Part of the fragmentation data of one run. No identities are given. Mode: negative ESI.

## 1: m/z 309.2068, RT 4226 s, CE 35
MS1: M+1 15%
291.2289	100
239.2548	51
183.0702	20
195.1374	13
221.2371	10
273.1847	7
209.1284	6
247.3099	3
171.0630	2
265.1545	1
191.1751	1
251.3162	1
179.1594	1
237.1169	1

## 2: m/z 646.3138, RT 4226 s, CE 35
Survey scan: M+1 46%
272.1733	100
373.4206	25
254.0654	19
602.2491	8
306.1850	8
210.2346	8
628.3859	3
346.1956	3
627.6161	3
228.1077	3
333.2814	2
517.2806	2
562.0890	2
631.8223	2
583.4013	2
469.4694	2
532.1887	1

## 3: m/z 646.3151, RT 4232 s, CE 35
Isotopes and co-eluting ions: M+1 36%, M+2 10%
272.1004	100
254.1129	22
273.1034	17
374.2709	15
373.2719	10
629.4155	6
306.3712	5
210.1053	4
587.2296	3
255.2748	3
600.8527	3
603.7324	3
603.0822	3
471.7250	2
377.1010	2
571.2404	2
615.5889	2
211.0810	1
545.2572	1
563.2869	1
573.6245	1

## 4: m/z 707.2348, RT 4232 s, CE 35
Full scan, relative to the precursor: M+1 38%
471.2408	100
539.1854	67
663.1891	42
495.1348	36
513.1652	29
307.1168	9
427.3604	9
689.1417	8
557.0465	7
453.1167	6
201.1310	3
540.1155	3
610.6799	3
349.1212	3
685.0854	3
535.4286	3
375.2955	2
685.9874	2
671.4780	2
543.4042	2
651.1408	2
485.2013	2
288.8102	1
630.4769	1
637.2096	1
541.1376	1
295.3061	1

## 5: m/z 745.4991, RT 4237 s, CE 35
279.3133	100
489.3269	27
415.2410	24
483.3708	11
701.1422	9
465.2850	7
551.1409	7
681.3467	6
433.3517	6
507.7651	6
657.4488	6
709.2990	5
727.3105	5
699.0962	5
700.1509	5
549.0364	4
704.5375	4
508.5316	3
691.3600	3
391.3865	2
549.8630	2
479.4463	2
667.5237	2
649.3452	2
607.0467	2
605.4091	2
670.9850	2
583.3554	2

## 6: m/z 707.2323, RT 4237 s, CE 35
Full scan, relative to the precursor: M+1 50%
471.2081	100
539.1470	68
663.2103	45
513.1979	32
495.1853	13
689.2261	11
307.3559	10
427.2873	8
660.6920	6
557.2888	5
677.4517	5
567.2995	4
649.6307	4
507.9882	4
375.3738	4
629.4892	3
689.8625	3
680.8499	3
692.0319	3
453.2549	3
411.1829	3
622.4567	2
393.0927	2
591.1998	2
623.2647	2
325.1362	2
675.2250	1
267.2455	1

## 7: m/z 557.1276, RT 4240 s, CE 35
513.1649	100
539.4205	5
349.2308	3
538.7689	3
471.3030	2
496.5565	2
163.1859	2
299.1879	1
511.3964	1
237.0844	1

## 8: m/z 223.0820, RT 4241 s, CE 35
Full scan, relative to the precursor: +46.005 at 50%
163.0054	100
204.9355	3
181.0064	2
179.1008	2
177.0467	1

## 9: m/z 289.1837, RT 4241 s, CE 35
271.1901	100
273.3106	2
245.1628	1

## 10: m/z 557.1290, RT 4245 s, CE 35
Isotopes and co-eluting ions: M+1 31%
513.2736	100
539.0961	5
471.2811	4
527.1373	2
217.1370	2
511.0581	2
349.2104	1
521.5142	1
469.3959	1
490.1022	1
453.5399	1
225.1906	1

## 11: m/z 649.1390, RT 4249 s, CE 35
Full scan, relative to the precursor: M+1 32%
605.3154	100
602.9362	6
631.7331	5
590.7444	5
630.9110	4
272.0123	3
342.0873	2
522.8945	2
547.3613	2
465.5363	2
397.3882	2
283.2664	1
586.6785	1
589.2532	1

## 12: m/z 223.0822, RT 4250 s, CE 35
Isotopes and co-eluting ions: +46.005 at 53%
162.9872	100
205.1314	2
179.1714	1

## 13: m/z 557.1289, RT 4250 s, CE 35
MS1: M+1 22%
513.2759	100
471.2922	8
538.7794	7
539.4861	4
349.1071	3
511.2524	2
495.5959	2
197.0180	2
224.9187	1
191.1875	1
327.1955	1
519.9202	1
354.9197	1
473.2797	1
277.3017	1
405.1203	1
382.9747	1

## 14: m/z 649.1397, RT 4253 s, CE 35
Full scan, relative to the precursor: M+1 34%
605.2584	100
505.4088	4
519.4318	4
602.8548	4
589.5305	4
273.0916	3
552.3376	3
397.3615	3
586.7669	3
603.8015	2
513.3026	2
319.2651	2
559.3541	2
562.7911	2
441.1060	2
596.0300	2
415.4885	2
555.5292	1
594.6176	1
238.1292	1
630.7772	1
635.1600	1
581.1732	1
590.8691	1

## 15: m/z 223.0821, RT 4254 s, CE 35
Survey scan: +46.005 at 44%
163.0472	100
205.1338	2
177.0085	2
195.1469	1

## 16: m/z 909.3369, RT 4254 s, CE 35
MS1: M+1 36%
713.2706	100
861.3513	8
767.4406	3
873.1296	2
727.4410	2
891.2283	2

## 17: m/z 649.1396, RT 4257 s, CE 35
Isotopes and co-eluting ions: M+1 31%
605.2194	100
630.5748	6
602.6938	4
518.2540	2
375.3134	2
613.0338	2
631.2241	2
322.7045	2
279.2065	2
484.0166	2
432.4172	1
541.2076	1
467.5656	1

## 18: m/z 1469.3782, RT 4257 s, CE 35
1296.4807	100
1448.5767	86
1443.8011	57
1438.7666	37
1183.0859	24
458.5220	13
1445.9058	8

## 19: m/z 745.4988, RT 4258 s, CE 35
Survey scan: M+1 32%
255.2573	100
489.4011	31
415.4760	30
681.1161	23
701.4332	16
507.3007	11
727.4848	11
483.3533	10
465.4968	9
661.2310	7
323.2048	6
409.8440	6
699.3422	5
657.4887	4
491.1311	4
416.4062	3
515.1680	2
495.4530	2
736.6660	2
421.3067	2
311.3517	2
550.9697	1
244.8572	1

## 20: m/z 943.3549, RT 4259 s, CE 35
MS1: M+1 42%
899.6225	100
563.1353	62
925.6796	47
913.9920	38
858.7498	37
924.2321	29
732.1415	27
586.9514	25
783.7380	23
895.8026	23
612.8433	22
779.5845	21
767.7797	19
305.3574	14
605.2610	10
678.4827	7

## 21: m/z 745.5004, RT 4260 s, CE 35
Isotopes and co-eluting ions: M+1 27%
279.2398	100
507.5530	15
489.4639	12
415.1959	11
681.0257	9
465.5351	6
582.7186	5
391.3793	5
649.4056	5
443.4800	5
407.3335	4
698.2896	4
674.4706	4
727.5541	4
483.3285	4
679.1165	3
698.9418	3
371.9620	3
551.4523	3
605.1608	3
718.0105	3
709.4610	2
667.2599	2
713.2473	2
573.4633	2
544.9175	2
657.1075	2
603.5105	1

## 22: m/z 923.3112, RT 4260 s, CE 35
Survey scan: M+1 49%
905.4186	100
875.3495	70
747.1896	43
727.2993	34
567.2880	30
729.5237	28
781.2590	27
879.3763	9
711.3786	8
887.2870	7
663.3869	6
423.3030	5
323.3960	5
549.4263	4
627.4422	4
747.7997	4
699.2770	4
792.3882	3
551.3511	3
799.3666	3
769.3373	3
605.3412	3
655.0446	3
760.3672	2
391.0695	2
740.8667	2
761.3686	2
489.3058	2

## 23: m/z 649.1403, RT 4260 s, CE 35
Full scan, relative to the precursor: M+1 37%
606.3408	100
631.4626	19
605.2711	16
614.0413	8
263.0546	6
604.2160	6
533.9330	6
554.1841	6
632.2932	5
454.4894	4
548.6497	4
587.6048	4
510.4689	4
463.4712	3
415.6662	3
240.7807	3
235.1203	3
305.2817	2
449.4096	2
578.6655	2
435.4244	2
508.5721	2
621.6247	2
500.1458	2
308.0509	2
446.9850	2
477.9916	2
469.4020	1

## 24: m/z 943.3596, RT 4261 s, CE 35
911.9142	100
899.7730	59
899.0604	36
417.3307	33
800.5810	31
811.4100	29
925.2714	26
822.6069	24
633.2443	21
791.1353	19
778.5359	19
807.4960	18
895.8889	18
761.5956	18
689.1819	17
924.1616	14
915.6375	13
587.0891	13
896.8502	12
584.7845	11
825.2618	8

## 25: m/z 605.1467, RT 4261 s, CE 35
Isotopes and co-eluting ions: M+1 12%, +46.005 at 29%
269.0123	100
563.3466	65
473.2502	39
545.2185	35
443.3443	5
455.2249	5
311.1491	4
323.1188	2
558.1688	2
447.2637	1
291.2595	1

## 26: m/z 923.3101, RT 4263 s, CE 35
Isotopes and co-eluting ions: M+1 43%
905.3107	100
875.2975	59
747.3196	55
727.3699	34
781.2292	33
729.2975	20
711.2902	11
551.2244	10
887.3699	9
519.1816	7
681.0259	7
567.1723	7
549.4202	6
715.6379	5
605.2230	5
353.1396	5
351.4146	4
699.5031	4
694.7933	4
741.4834	3
697.4556	3
531.2885	3
848.5445	3
618.9905	3
322.8822	3
606.5658	2
501.0874	2
412.0765	2

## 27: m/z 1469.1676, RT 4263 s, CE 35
1135.6663	100

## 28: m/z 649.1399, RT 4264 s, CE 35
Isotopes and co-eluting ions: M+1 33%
606.2692	100
604.4171	32
631.6347	23
632.3976	14
628.1459	10
481.0865	9
588.2064	7
307.0189	7
535.0811	7
560.1326	6
469.5514	5
215.0139	4
517.0273	4
478.9355	4
575.4550	4
339.8340	4
485.0697	4
415.7023	4
341.4118	4
529.4392	3
567.1901	3
614.3984	3
589.4011	3
608.1906	2
558.1195	2
622.8264	2
532.1555	2
525.6760	1

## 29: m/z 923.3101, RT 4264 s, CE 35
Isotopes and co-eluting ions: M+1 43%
906.3869	100
905.4191	84
876.3174	55
727.2524	55
747.2191	49
728.2692	40
875.3253	38
748.2568	34
782.3917	19
781.6745	18
566.9421	17
888.2238	11
729.4224	10
699.2894	9
568.2530	9
519.4595	7
880.5033	7
371.0438	7
352.0831	5
681.0222	5
354.0206	5
861.4863	5
810.1998	5
697.4372	4
891.4520	4
730.3631	4
553.1278	4
503.4307	4

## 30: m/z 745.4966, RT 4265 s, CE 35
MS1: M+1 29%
279.3475	100
255.2246	67
507.4318	22
415.2820	18
489.1797	12
391.2954	9
401.0637	8
680.9071	7
483.3488	5
269.0053	4
727.2065	4
359.3521	3
340.9229	3
709.4539	3
687.4485	2
549.9799	2
551.3273	2
579.4035	2
701.4915	2
681.5456	2
388.6864	2
671.7948	2
620.3548	2
728.0761	1
603.2662	1
646.1297	1

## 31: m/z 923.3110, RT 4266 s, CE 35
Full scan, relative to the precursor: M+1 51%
905.3788	100
875.3752	52
727.3776	43
747.3554	37
781.3300	23
729.3249	9
567.2136	9
887.2083	8
726.4036	6
519.2678	5
879.4085	5
699.5196	4
799.2586	4
549.4440	3
501.2916	3
831.4257	3
711.4345	2
741.2877	2
371.2091	2
355.1990	2
685.4047	2
534.2638	2
605.3052	2
715.3452	2
861.6947	2
341.1622	1
517.3012	1
551.2446	1

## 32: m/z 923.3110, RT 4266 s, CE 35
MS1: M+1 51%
905.3650	100
906.2969	84
727.2828	67
747.2085	52
728.3000	49
876.2747	41
875.2176	40
748.3946	31
782.3794	18
781.3962	17
567.4083	17
729.2774	14
549.2406	14
730.3149	11
888.5249	11
552.1824	7
714.9560	7
566.7458	7
519.2840	6
861.3857	5
551.3243	5
725.3105	5
502.1645	5
741.2318	5
501.2933	4
568.2820	4
879.3342	4
697.4300	4

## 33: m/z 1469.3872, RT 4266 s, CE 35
662.2770	100
1444.0305	88
1433.3760	83
1350.7371	51
1385.2418	19

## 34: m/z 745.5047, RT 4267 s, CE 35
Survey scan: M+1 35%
279.3463	100
507.2311	25
483.4720	14
415.3396	11
727.7556	9
489.4622	7
698.7444	6
701.4069	6
410.2905	4
681.2132	4
711.2686	4
699.5289	3
722.9907	3
589.4664	3
611.3857	2
630.3901	2
329.3380	2
709.5676	2
246.8893	2
661.6618	1
541.2368	1
619.2612	1
669.6894	1
645.5630	1
639.2635	1
708.0989	1

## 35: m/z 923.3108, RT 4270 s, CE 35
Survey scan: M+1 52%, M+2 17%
906.3931	100
905.3293	95
747.2996	67
727.3326	60
875.4511	53
876.3079	42
728.3445	38
748.3754	35
567.3243	25
781.3055	19
729.3352	14
730.3688	13
782.2831	11
888.2096	10
887.2852	9
502.3341	7
879.4907	7
550.1955	6
549.2283	6
501.3487	6
551.2549	6
519.4120	5
533.3510	4
726.1047	4
568.4365	4
799.3028	4
800.3273	4
371.1601	4

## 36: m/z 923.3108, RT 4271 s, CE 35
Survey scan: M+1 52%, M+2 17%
907.4082	100
906.2929	82
749.2720	68
877.2941	61
729.1912	53
748.1835	50
728.3259	43
876.2138	38
747.2946	22
783.3780	20
889.2631	17
713.0337	14
782.3359	11
568.3380	11
371.2409	10
727.2971	8
781.2782	8
902.9567	7
730.2640	6
355.3369	6
888.4092	6
881.3185	6
551.2291	5
520.3297	5
712.0573	5
726.2906	5
575.3781	5
894.2592	5

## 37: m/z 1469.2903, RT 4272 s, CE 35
1021.8639	100
1038.7887	54
1187.4965	44
1243.7490	40

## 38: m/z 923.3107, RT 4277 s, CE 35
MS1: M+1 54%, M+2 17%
907.3751	100
728.2639	71
906.4241	68
877.4816	62
749.2701	53
748.3042	44
876.2366	41
568.2657	35
730.3276	35
729.2836	32
782.1954	22
889.2608	20
550.3364	15
569.3528	15
452.3078	13
371.3653	12
606.2988	11
863.6267	11
862.0078	10
771.3682	10
549.3320	10
519.0876	9
747.3201	9
910.6370	8
342.1508	7
832.4312	7
783.1116	7
502.0862	6

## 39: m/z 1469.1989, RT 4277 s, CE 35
1038.4291	100
542.4301	70
1431.2101	40

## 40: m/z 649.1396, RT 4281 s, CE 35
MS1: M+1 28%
605.2554	100
602.5865	6
464.1901	6
603.4394	4
631.4940	4
285.1478	3
557.4152	3
565.6429	3
323.1418	3
580.1268	3
630.6970	3
576.6346	2
617.1375	2
553.3633	2
613.4662	2
319.3440	2
566.7438	2
306.2216	2
577.3195	2
440.2330	2
280.9987	2
447.0753	2
369.3189	2
585.0656	2
543.7554	1
449.6505	1
465.7240	1
186.9479	1

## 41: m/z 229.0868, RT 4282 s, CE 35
173.9576	100
185.0957	3
214.0227	2
211.2269	1

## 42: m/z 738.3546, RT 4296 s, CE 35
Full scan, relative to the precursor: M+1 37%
402.2230	100
401.2603	94
696.2104	65
606.3689	38
678.2351	27
308.0006	25
588.4229	20
630.9379	20
692.3925	16
639.0876	16
675.5110	16
282.0740	15
612.4581	13
391.1586	12
309.0008	12
425.1693	11
283.0755	11
706.2402	11
514.7250	10
393.9573	8
279.1416	8
347.1158	8
702.6870	8
657.5673	7
524.6031	5
457.3578	5
576.6437	4
710.3354	4

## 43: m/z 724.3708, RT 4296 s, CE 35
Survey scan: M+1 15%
678.3401	100
677.1615	67
664.4318	7
654.8160	6
446.2425	6
398.4022	6
571.2164	5
694.5036	5
672.4011	4
399.4325	3
674.3058	3
587.3225	3
464.3900	3
430.0179	2
688.2490	2
696.6945	2
675.3765	2
679.6307	2
392.0682	2
622.1757	2
706.3640	2
612.5845	2
285.3007	1
397.1523	1
660.5322	1
590.5543	1
428.2696	1
334.1149	1

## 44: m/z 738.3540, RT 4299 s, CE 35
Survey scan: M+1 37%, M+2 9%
402.3105	100
401.3221	59
720.2657	44
696.2020	34
692.2117	22
400.1079	19
606.2111	11
650.5645	11
609.2381	11
519.5392	10
701.7979	9
691.2922	9
688.4122	7
642.0594	6
481.1453	6
454.4193	6
458.4889	5
668.5395	5
476.3597	5
333.2194	5
665.3356	3
678.6432	3
672.1196	3
536.9854	2
576.2409	2
394.3019	2
588.3942	2
677.2851	2

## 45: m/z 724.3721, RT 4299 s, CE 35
678.3703	100
677.2944	50
676.2739	17
397.3513	13
680.1866	8
398.8515	6
397.9608	6
688.4514	6
418.3417	5
580.0444	5
706.4678	5
669.6284	5
577.3885	4
664.2103	4
701.8526	4
484.8582	4
707.3712	3
351.1595	3
443.0842	3
527.5846	2
705.4883	2
417.2318	2
616.6143	2
399.4734	2
478.1836	2
489.4918	2
393.1357	1
609.3933	1

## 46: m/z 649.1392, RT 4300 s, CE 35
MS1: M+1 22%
605.2974	100
310.3542	6
397.1887	5
535.1797	3
515.7944	3
547.4130	3
617.2269	3
295.0189	3
223.2363	2
433.4909	2
533.5479	2
372.3056	2
355.2077	2
471.0836	2
544.0212	2
586.8364	2
610.8660	2
311.2421	2
577.2314	1
336.7537	1
561.3649	1
602.9641	1
621.7425	1
559.3143	1
551.9400	1
613.7425	1

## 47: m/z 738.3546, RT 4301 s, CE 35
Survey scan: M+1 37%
401.3113	100
402.2714	93
696.1223	62
648.6573	18
442.8843	13
283.1012	13
550.2613	12
444.2834	10
693.2921	10
720.4759	9
606.3207	9
675.4936	8
282.1624	8
692.6606	7
578.8891	5
702.2371	5
710.5093	4
280.7632	4
413.4038	4
605.6673	4
518.3049	3
558.6727	3
666.1639	3
680.1522	3
685.4471	2

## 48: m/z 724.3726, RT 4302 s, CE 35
677.4360	100
678.3310	97
664.5136	54
446.0751	22
676.5792	19
680.3593	16
706.1387	14
657.6102	8
647.3798	8
400.3607	7
598.8482	7
414.4621	6
679.0610	5
427.4459	5
663.7197	5
271.1387	4
445.4461	4
708.3140	4
499.1418	3
280.3244	3
480.4875	3
687.2582	3
661.6223	3
665.3412	3
662.3486	3
293.3272	2
674.2623	2
607.3973	2

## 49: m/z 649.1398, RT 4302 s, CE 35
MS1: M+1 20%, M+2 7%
605.1761	100
630.6693	12
603.3788	6
505.3046	5
235.1515	5
211.0148	5
613.1564	5
639.6091	5
459.4420	5
397.2358	4
555.1418	4
557.0402	4
586.1883	4
631.3928	3
487.7818	3
577.1077	3
392.3796	3
617.6400	3
327.3973	3
375.0853	2
447.4377	2
589.5474	2
256.9922	2
274.8742	2
548.4014	1
512.4800	1
621.1703	1
533.0859	1

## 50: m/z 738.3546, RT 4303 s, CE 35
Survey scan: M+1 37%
403.2650	100
607.5258	68
401.1362	67
721.1287	59
402.1805	49
685.4174	28
545.2604	22
371.3802	22
476.9576	18
695.3705	18
692.9876	15
490.6718	15
279.2422	13
399.0074	13
445.5436	11
428.3925	11
707.5786	11
697.4412	9
721.7766	8
649.4092	8
722.5162	7
541.2836	7
575.2271	7
679.5516	6
506.2825	6
619.2745	6
565.3397	5
712.2209	5

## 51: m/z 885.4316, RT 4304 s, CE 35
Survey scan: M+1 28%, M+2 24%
740.2336	100
853.2491	77
841.3386	67
867.6547	47
836.9081	33
810.7132	30
805.1202	28
587.6002	27
759.3678	25
843.0167	25
866.4917	22
809.2354	20
849.2698	15
763.5829	14
816.9317	13
658.2100	11
348.2249	10
729.7300	9
291.3334	8
481.1429	6
284.1193	5

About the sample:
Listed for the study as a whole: Petroselinum crispum, blank sample
Mass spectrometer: LTQ-FT (Thermo Fisher Scientific)
Sample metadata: tissue: shoot; organism: Petroselinum crispum; treatment: cultivation shelf grown
Title: LC-MS analysis of parsley
Accession: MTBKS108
